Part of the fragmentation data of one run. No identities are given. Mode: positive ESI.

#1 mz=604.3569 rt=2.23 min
Ion m/z: 126.027 156.080 238.129 239.133 260.114 282.155 283.159 327.154 367.213 368.216 462.251 604.356
relative abundance: 3.8 41.8 25.3 4.2 2.8 67.1 10.8 3.7 35.7 8.8 3.0 100.0

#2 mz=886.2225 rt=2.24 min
Ion m/z: 403.124 410.077 513.300 581.077 746.224 790.223 791.225 792.222 793.225 794.233 826.203 827.203 828.201 829.197 830.196 850.247 851.249 852.245 853.247 866.236 886.222
relative abundance: 3.5 4.2 3.3 3.0 2.0 65.0 25.5 27.4 9.5 2.3 17.0 5.5 11.6 3.6 2.3 58.4 25.5 23.7 10.2 2.4 100.0

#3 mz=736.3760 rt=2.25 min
Ion m/z: 99.015 164.086 165.089 262.131 290.127 291.130 403.217 404.220 417.232
relative abundance: 17.7 100.0 11.4 12.6 87.4 16.3 20.8 5.4 7.1

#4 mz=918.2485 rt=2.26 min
Ion m/z: 352.167 421.136 422.137 424.090 425.094 426.088 427.093 481.159 482.160 483.155 513.302 553.082 554.086 555.079 822.251 823.254 824.251 825.251 858.223 859.221 860.224 882.273 883.275 884.269 885.277 886.276 918.249
relative abundance: 7.5 26.5 3.4 28.9 7.5 10.4 4.3 53.8 7.7 4.6 4.0 13.4 3.0 3.9 27.3 10.2 13.0 4.1 6.6 3.2 5.8 80.0 30.8 36.3 12.3 4.5 100.0

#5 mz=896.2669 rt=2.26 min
Ion m/z: 140.083 141.088 158.096 171.985 182.007 189.999 196.024 197.027 200.019 200.110 207.017 210.132 214.037 215.039 228.143 270.157 399.152 400.153 420.076 422.071 438.087 440.085 459.176 513.300 587.219 589.219 623.196 625.189 778.202 800.269 802.278 836.247 837.247 838.240 839.236 896.275
relative abundance: 48.7 5.3 7.4 13.0 18.9 11.5 100.0 9.1 39.8 29.9 5.5 5.7 66.8 6.4 11.5 7.6 48.0 6.9 9.0 5.3 11.5 8.1 5.0 10.2 16.0 4.8 11.7 8.3 4.6 10.9 5.3 19.3 7.7 12.7 5.3 8.9

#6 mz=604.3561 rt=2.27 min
Ion m/z: 83.018 156.079 157.080 183.079 238.130 239.131 260.113 282.156 283.160 309.138 311.246 367.213 368.217 601.410 604.356
relative abundance: 2.5 44.7 3.8 2.9 22.6 3.6 2.6 74.8 11.0 2.3 2.9 41.2 12.0 2.5 100.0

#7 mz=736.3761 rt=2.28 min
Ion m/z: 99.015 164.086 165.089 262.130 290.127 291.130 403.216 404.218 417.233
relative abundance: 18.7 98.4 10.7 13.0 100.0 18.4 25.3 6.1 6.4

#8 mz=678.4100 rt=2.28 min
Ion m/z: 121.039 163.089 216.086 216.119 218.136 248.147 249.150 256.156 278.139 279.144 342.195 343.201 344.206 353.173 372.206 374.223 375.226 376.203 376.227 515.290 533.295 534.300 547.313 548.316 563.303 565.323 566.329 567.331 676.391 678.409
relative abundance: 1.2 1.1 2.0 2.0 1.1 22.6 3.5 1.6 4.4 1.0 12.3 2.1 0.9 1.1 1.3 30.5 6.6 1.0 1.2 1.3 9.5 3.9 13.0 6.2 0.9 13.5 4.5 1.3 3.6 100.0

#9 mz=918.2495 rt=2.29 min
Ion m/z: 142.061 196.024 292.145 352.164 421.134 422.141 424.090 425.093 426.088 481.158 482.163 483.159 513.307 553.083 554.078 555.074 822.250 823.256 824.245 825.249 858.234 859.237 860.220 882.272 883.277 884.269 885.273 886.271 918.249
relative abundance: 3.7 2.5 4.1 9.1 23.8 3.5 30.1 5.1 13.0 36.7 9.6 2.6 4.3 11.4 4.8 4.2 20.8 9.8 10.9 3.5 5.6 4.5 4.8 76.1 34.6 38.8 12.5 5.8 100.0

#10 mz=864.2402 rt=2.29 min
Ion m/z: 140.083 153.973 171.986 182.007 200.020 200.111 207.016 209.013 335.007 353.017 371.027 519.021 521.017 541.087 543.083 577.062 578.061 579.062 580.062 580.177 581.179 595.069 597.070 622.189 710.200 746.173 748.173 768.241 769.247 770.237 804.214 805.225 806.213 807.221 808.204 864.240
relative abundance: 77.5 16.0 65.5 79.1 100.0 46.3 13.8 15.5 14.8 53.6 19.4 21.2 24.3 35.0 12.2 59.7 19.2 62.1 11.9 37.4 14.1 22.5 18.6 12.7 14.1 20.0 16.2 46.1 17.7 21.8 51.5 21.6 47.6 19.4 19.5 46.9

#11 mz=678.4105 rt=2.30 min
Ion m/z: 121.038 163.090 216.084 216.118 248.148 249.152 256.155 278.140 342.196 343.198 344.208 372.207 374.223 375.226 376.228 515.286 533.296 534.299 545.298 547.313 548.315 563.309 565.324 566.327 676.396 678.410
relative abundance: 1.9 1.2 1.5 1.8 25.5 3.5 1.2 4.2 13.8 3.8 1.2 1.6 36.5 7.8 1.2 1.3 9.1 2.8 1.2 13.1 5.0 1.4 13.5 5.8 3.9 100.0

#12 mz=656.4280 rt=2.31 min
Ion m/z: 86.065 121.039 121.075 122.039 132.077 135.091 140.083 141.086 163.090 164.087 165.089 192.084 204.120 254.139 256.155 285.184 287.199 294.195 300.147 302.201 303.199 304.204 325.238 331.193 354.198 355.193 383.189 433.299 465.308 466.311 493.303 494.305 596.403 597.409 624.403 625.405
relative abundance: 9.2 69.5 10.9 9.8 48.9 8.5 74.8 6.7 100.0 50.1 7.2 19.7 11.1 8.8 29.2 9.7 11.9 14.4 27.8 66.7 34.4 6.8 17.1 27.0 13.2 22.1 8.0 8.9 27.9 8.4 47.0 20.5 32.6 14.5 54.2 26.6

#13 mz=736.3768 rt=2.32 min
Ion m/z: 99.015 164.086 165.089 262.131 290.127 291.130 403.217 404.220 417.234 678.410
relative abundance: 13.8 100.0 10.0 12.0 92.7 15.2 22.0 5.5 7.7 4.9

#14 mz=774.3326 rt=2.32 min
Ion m/z: 121.038 190.068 240.064 268.060 282.078 283.080 284.075 285.079 301.178 310.073 311.078 312.070 313.076 381.151 423.163 424.166 425.161 426.163 614.262 615.265 616.259
relative abundance: 6.2 3.3 4.4 3.9 86.8 12.6 27.6 4.7 3.3 81.2 14.5 22.5 4.6 5.7 100.0 24.1 32.7 6.7 20.0 7.0 5.9

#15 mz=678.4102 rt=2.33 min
Ion m/z: 121.039 140.083 163.090 216.119 218.133 248.148 249.151 256.156 278.139 342.196 343.199 372.205 374.223 375.227 376.228 515.285 533.296 534.300 547.313 548.315 563.310 565.323 566.326 676.395 678.410
relative abundance: 1.7 1.4 1.2 1.9 1.3 26.0 3.9 1.5 4.8 15.5 3.5 2.3 39.0 9.8 1.3 1.7 10.5 3.6 15.1 5.8 1.4 16.1 6.6 3.8 100.0

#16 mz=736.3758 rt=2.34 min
Ion m/z: 99.015 164.085 165.089 262.131 290.127 291.131 403.217 404.219 417.233 678.412 679.412 694.375
relative abundance: 17.1 100.0 11.2 16.6 93.9 17.6 24.0 6.8 5.7 12.0 5.3 5.8

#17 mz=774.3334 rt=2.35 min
Ion m/z: 121.038 190.068 268.061 282.077 283.081 284.075 285.080 310.074 311.077 312.071 313.074 381.154 423.162 424.165 425.160 426.166 455.186 614.262 615.264 616.260
relative abundance: 4.3 4.6 4.0 100.0 15.3 26.9 4.0 80.9 12.6 26.8 5.0 4.4 100.0 20.9 29.4 3.4 4.0 20.0 8.7 8.6

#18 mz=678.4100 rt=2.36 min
Ion m/z: 121.038 140.083 216.119 218.134 248.148 249.151 256.156 278.140 342.196 343.199 372.207 374.223 375.226 515.283 533.296 534.300 547.313 548.317 563.309 565.324 566.327 578.355 676.393 678.410
relative abundance: 1.8 1.3 2.0 1.2 25.3 4.2 1.5 4.9 15.0 3.2 2.3 38.5 8.9 1.4 10.8 4.0 15.6 5.7 1.4 16.7 5.5 1.2 4.0 100.0

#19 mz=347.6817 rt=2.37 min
Ion m/z: 86.066 87.067 121.038 121.074 137.998 140.082 147.091 156.010 164.085 174.023 178.035 192.035 196.047 214.058 232.076 239.091 246.134 252.120 261.127 266.117 267.122 268.114 274.134 275.121 276.127 278.094 296.093 308.092 327.133 331.672 343.159 344.165
relative abundance: 100.0 8.8 41.5 18.2 8.9 8.0 6.6 8.8 31.3 19.4 25.5 7.0 19.4 50.7 8.9 6.2 5.9 11.6 13.1 37.2 11.3 7.8 6.7 24.5 8.2 6.9 8.2 10.4 5.9 10.4 28.0 9.3

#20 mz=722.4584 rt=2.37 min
Ion m/z: 99.015 129.029 156.116 164.085 213.055 224.150 246.136 252.109 262.130 263.129 290.127 324.169 327.137 329.180 347.682 368.200 369.193 376.201 377.211 454.243 474.288 482.267 483.275 503.308 504.302 609.370 610.378 616.395 617.397 622.419 646.369 668.367 669.372 691.180 701.408 722.457
relative abundance: 0.8 1.2 0.8 4.2 1.7 1.2 0.8 0.8 9.3 2.1 4.6 0.8 1.8 1.1 1.4 2.5 0.7 11.4 2.3 1.7 1.4 4.3 2.1 5.5 1.7 3.3 1.2 9.1 2.5 0.8 0.9 2.1 2.0 0.8 0.7 100.0

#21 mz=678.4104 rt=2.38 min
Ion m/z: 121.038 216.119 218.135 248.148 249.151 256.156 278.140 342.195 343.199 372.208 374.223 375.227 515.286 533.297 534.300 547.313 548.316 549.319 563.308 565.324 566.327 578.354 676.396 678.410
relative abundance: 1.8 2.1 1.2 24.0 4.0 1.6 4.9 14.3 3.1 2.5 38.5 8.8 1.3 10.2 3.6 15.8 5.6 1.2 1.2 16.4 5.7 1.3 4.2 100.0

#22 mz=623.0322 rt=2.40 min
Ion m/z: 121.038 163.090 287.936 289.932 290.917 329.949 331.944 351.952 393.964 413.971 415.966 455.983 457.979 475.989 477.986 540.004 541.008 558.015 623.032
relative abundance: 3.7 4.2 3.6 4.8 3.7 3.8 9.9 6.8 16.6 12.4 11.3 16.3 5.2 17.8 33.2 87.6 9.5 25.1 100.0

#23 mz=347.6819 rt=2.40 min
Ion m/z: 86.065 93.040 121.039 121.075 137.999 150.072 163.089 164.085 165.091 174.024 178.034 188.048 196.045 214.059 232.069 239.094 252.119 254.080 261.124 266.116 267.087 272.151 275.125 279.087 282.135 285.105 293.105 297.099 317.668 322.665 329.143 341.142 343.161
relative abundance: 100.0 8.5 51.2 16.4 15.6 7.8 7.8 37.7 11.4 12.9 14.9 8.5 17.8 50.0 16.4 14.3 16.6 8.6 18.1 65.3 15.1 8.1 14.8 9.4 12.2 11.5 9.9 13.3 8.1 8.5 9.1 13.1 36.5

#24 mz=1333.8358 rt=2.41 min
Ion m/z: 676.395 678.410 679.413 680.417
relative abundance: 4.4 100.0 41.2 10.2

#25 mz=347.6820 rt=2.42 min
Ion m/z: 86.065 107.057 119.058 121.038 121.075 137.997 156.009 159.029 164.087 174.024 178.034 196.046 214.061 239.089 245.097 248.105 250.104 253.078 266.119 274.137 275.123 277.134 279.093 327.151 341.150 343.162
relative abundance: 100.0 10.4 15.7 56.3 28.5 17.6 13.2 12.0 45.1 28.9 15.2 29.4 33.2 22.2 16.4 10.7 12.0 14.6 60.1 14.5 41.8 12.0 22.6 17.3 17.3 31.8

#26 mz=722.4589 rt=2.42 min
Ion m/z: 100.080 129.028 164.087 224.142 225.152 262.127 263.130 290.127 291.127 327.130 368.198 376.203 377.203 389.205 403.214 474.297 482.268 483.275 503.303 504.312 609.373 610.379 616.333 616.391 617.399 618.393 668.366 669.373 722.458
relative abundance: 0.8 1.5 3.9 0.9 1.3 13.1 0.9 3.5 1.0 2.5 2.0 12.1 2.2 0.9 1.1 0.8 6.5 2.8 9.1 1.6 2.6 1.0 0.8 11.1 4.3 1.0 1.0 1.7 100.0

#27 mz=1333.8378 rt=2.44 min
Ion m/z: 676.395 678.410 679.413 680.417
relative abundance: 5.4 100.0 40.9 10.3

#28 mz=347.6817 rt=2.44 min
Ion m/z: 86.065 105.042 121.038 121.074 137.998 145.076 156.011 164.088 174.023 178.035 187.131 189.072 196.046 214.059 232.076 245.102 252.124 253.126 261.126 266.117 275.125 288.110 293.097 309.138 331.666 332.171 343.165 344.161
relative abundance: 100.0 12.9 33.3 14.6 11.8 19.1 11.5 24.8 14.1 25.6 12.9 13.8 32.0 42.4 13.5 11.0 13.8 15.0 31.6 50.9 17.7 13.2 10.0 12.4 14.3 14.6 47.9 14.9

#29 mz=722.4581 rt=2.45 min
Ion m/z: 164.084 165.107 224.147 225.149 262.128 263.130 290.130 291.127 327.135 368.199 376.202 377.205 403.221 454.235 474.284 482.271 483.269 503.308 504.305 609.376 610.375 616.394 617.397 618.403 646.378 664.372 722.457
relative abundance: 4.7 1.2 3.4 1.1 11.0 1.7 3.6 1.1 1.9 3.6 9.8 2.0 1.7 1.2 1.1 6.4 2.4 9.0 3.0 3.1 1.0 6.8 3.7 1.6 1.2 1.6 100.0

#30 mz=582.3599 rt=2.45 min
Ion m/z: 156.081 197.115 224.147 238.126 242.197 293.162 327.170 391.203 392.205 405.223 420.271 423.231 424.232 455.256 456.258 518.307 519.310 550.335 551.326 558.010 580.448 582.360
relative abundance: 5.6 4.8 3.2 5.9 4.3 5.6 3.6 67.3 19.1 3.3 4.1 52.5 18.8 22.6 8.6 33.6 8.7 17.7 7.0 5.6 8.4 100.0

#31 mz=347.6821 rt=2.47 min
Ion m/z: 86.065 121.036 121.075 122.039 135.091 156.010 164.084 174.022 178.034 196.045 214.059 232.071 245.106 252.117 254.078 261.125 266.114 267.087 275.123 307.120 343.161
relative abundance: 100.0 21.2 21.2 11.3 12.6 12.2 22.5 15.6 12.9 16.6 21.0 22.4 16.1 21.5 13.6 14.2 37.1 22.2 17.7 12.4 23.0

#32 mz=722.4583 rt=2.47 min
Ion m/z: 99.015 129.024 164.086 224.145 262.130 263.130 290.126 291.134 368.200 369.199 376.202 377.207 403.215 454.245 475.289 482.269 503.307 504.310 609.379 616.391 617.398 618.389 669.368 670.370 722.457
relative abundance: 2.1 1.4 11.5 1.8 13.3 1.4 5.3 1.7 1.5 1.7 13.4 2.7 2.5 2.2 1.5 5.8 8.2 1.9 1.7 11.2 2.9 1.9 1.7 1.8 100.0

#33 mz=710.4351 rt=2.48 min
Ion m/z: 114.065 142.063 164.085 248.114 248.146 249.118 276.110 277.112 305.175 326.129 342.195 344.140 345.141 353.170 373.217 374.222 375.228 389.201 404.232 406.253 533.298 545.313 547.311 548.316 565.320 577.330 579.341 580.344 597.353 598.353 622.025 664.394 678.420 707.358 708.426 710.436
relative abundance: 2.0 2.7 4.4 13.0 3.9 1.7 10.8 2.5 2.4 3.2 3.7 7.5 1.7 2.0 1.9 12.1 2.8 7.4 1.8 8.4 3.3 1.7 6.5 2.3 6.2 2.3 22.4 9.6 7.6 3.8 1.8 1.8 2.1 3.4 15.7 100.0

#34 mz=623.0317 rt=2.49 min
Ion m/z: 287.934 289.932 329.949 331.944 351.952 352.936 373.957 393.964 413.972 415.967 455.983 457.980 475.990 477.986 540.005 541.009 558.016 623.032
relative abundance: 3.9 5.2 3.9 9.9 7.9 3.7 3.9 17.8 12.6 12.8 17.2 5.9 20.0 33.6 93.1 10.1 29.4 100.0

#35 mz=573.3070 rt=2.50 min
Ion m/z: 86.066 153.106 164.085 238.202 239.203 260.185 261.137 266.199 267.201 288.180 306.195 307.132 308.093 319.225 345.243 351.257 352.258 373.238 374.241 377.191 378.193 444.314 445.321 456.310 458.331 471.327 472.331 473.333 511.302 512.309 529.314 530.320 531.331 573.307
relative abundance: 0.9 1.5 0.6 6.0 1.3 0.6 0.5 7.4 1.3 0.7 0.7 0.7 2.4 1.2 0.8 5.0 1.3 4.0 0.7 4.5 1.3 1.4 0.7 0.6 0.5 13.1 3.8 0.7 2.6 0.8 9.7 2.4 1.0 100.0

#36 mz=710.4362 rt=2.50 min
Ion m/z: 142.062 164.085 224.148 248.114 248.149 249.119 276.110 277.114 305.176 320.132 326.128 342.196 344.139 353.174 374.222 389.201 390.206 406.250 407.259 457.225 466.267 533.297 547.312 548.314 565.324 566.326 579.340 580.344 581.344 597.350 598.355 664.387 707.372 708.366 708.427 710.436
relative abundance: 6.9 5.4 1.5 6.8 3.7 1.5 11.5 1.7 1.8 2.2 2.7 4.4 5.7 1.5 11.6 10.5 3.2 6.6 1.4 1.4 1.6 4.5 5.8 1.4 6.2 1.8 23.1 9.7 2.0 5.2 2.2 1.9 2.1 1.6 10.4 100.0

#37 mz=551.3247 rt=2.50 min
Ion m/z: 153.105 154.108 169.022 210.170 238.165 238.201 239.205 266.198 267.201 268.098 438.235 523.326 551.324
relative abundance: 100.0 11.2 6.7 4.3 17.9 24.2 4.7 31.3 5.6 7.1 3.3 3.1 5.9

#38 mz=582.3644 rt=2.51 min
Ion m/z: 72.046 83.020 156.079 157.084 164.088 193.103 210.132 224.145 224.183 238.128 239.130 242.198 270.193 293.160 304.131 391.202 392.209 405.215 423.230 424.231 455.255 456.257 518.302 519.315 550.339 551.331 552.341 558.020 580.310 582.361
relative abundance: 11.4 4.3 93.3 6.7 7.4 4.5 5.2 4.8 4.5 100.0 12.6 26.1 11.4 6.9 4.7 76.5 15.8 4.3 56.1 24.9 30.7 9.1 30.8 8.7 16.0 7.5 5.4 4.3 4.3 95.2

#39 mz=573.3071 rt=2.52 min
Ion m/z: 86.065 153.105 164.084 238.202 239.204 260.184 266.198 267.202 288.181 289.183 306.193 307.136 308.093 309.096 319.224 345.243 351.256 352.260 372.255 373.238 374.243 377.192 378.193 444.314 445.318 456.316 471.327 472.331 473.331 511.306 512.308 529.316 530.319 531.321 573.307
relative abundance: 1.5 1.9 1.0 6.1 0.9 1.0 8.7 1.5 1.4 0.5 0.9 0.6 2.7 0.6 1.5 0.8 5.4 1.1 0.6 4.1 1.0 5.5 1.4 2.9 1.1 1.3 16.8 4.8 0.5 2.5 1.0 9.7 4.0 0.9 100.0

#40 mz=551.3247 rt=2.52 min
Ion m/z: 153.105 154.108 169.022 210.168 238.165 238.201 239.168 239.205 266.198 267.202 268.098 438.236 551.325
relative abundance: 100.0 11.3 7.4 3.8 18.4 21.9 3.1 3.6 30.7 5.3 8.1 3.1 5.9

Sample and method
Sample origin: Moorena bouillonii
Instrument: impact HD
Latitude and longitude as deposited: 10.57 N, 72.63 E
Setting: Lakshadweep Islands
Material: cyanobacterial biomass
Shrimp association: shrimp
Extract: dichloromethane-methanol (2:1)
Project: Moorena bouillonii extracts
MassIVE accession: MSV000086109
